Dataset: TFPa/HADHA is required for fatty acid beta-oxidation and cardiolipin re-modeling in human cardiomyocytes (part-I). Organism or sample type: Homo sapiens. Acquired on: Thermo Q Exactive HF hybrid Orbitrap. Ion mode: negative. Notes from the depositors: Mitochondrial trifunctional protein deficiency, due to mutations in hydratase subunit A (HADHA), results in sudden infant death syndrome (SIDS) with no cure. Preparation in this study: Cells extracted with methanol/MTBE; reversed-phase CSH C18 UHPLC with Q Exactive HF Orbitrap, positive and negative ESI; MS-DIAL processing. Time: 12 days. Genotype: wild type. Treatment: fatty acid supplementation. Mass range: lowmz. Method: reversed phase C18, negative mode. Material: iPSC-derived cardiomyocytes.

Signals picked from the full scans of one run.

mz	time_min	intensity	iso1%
212.132	10.76	7.8e5	-
220.960	10.76	2.2e5	-
893.683	10.77	1.9e5	-
273.135	10.77	1.8e5	-
199.170	10.77	1.6e5	-
403.307	10.77	1.6e5	-
256.083	10.77	1.5e5	-
391.430	10.77	1.4e5	-
285.271	10.77	1.3e5	-
672.417	10.77	1.3e5	-
805.625	10.77	1.3e5	-
348.967	10.77	1.2e5	-
148.051	10.77	1.6e5	-
178.942	10.77	1.5e5	-
305.161	10.77	1.5e5	-
141.046	10.77	1.2e5	-
166.993	10.78	1.3e5	-
305.023	10.79	1.4e5	-
279.233	10.79	2.5e5	-
134.046	10.79	2.2e5	-
820.644	10.79	1.6e5	-
877.665	10.79	1.2e5	45
1001.808	10.80	1.4e5	-
212.015	10.81	5.5e5	-
284.991	10.81	4.0e5	-
329.191	10.81	2.0e5	-
345.138	10.81	1.8e5	-
935.729	10.81	1.5e5	-
369.159	10.81	1.3e5	-
329.270	10.81	1.2e5	-
114.935	10.82	2.3e5	-
220.020	10.82	2.0e5	-
252.947	10.82	1.4e5	-
212.065	10.82	9.4e5	-
211.230	10.82	1.8e5	-
215.896	10.82	1.6e5	-
212.019	10.84	8.0e5	-
211.225	10.84	1.6e5	-
158.938	10.84	1.5e5	-
578.418	10.84	1.3e5	-
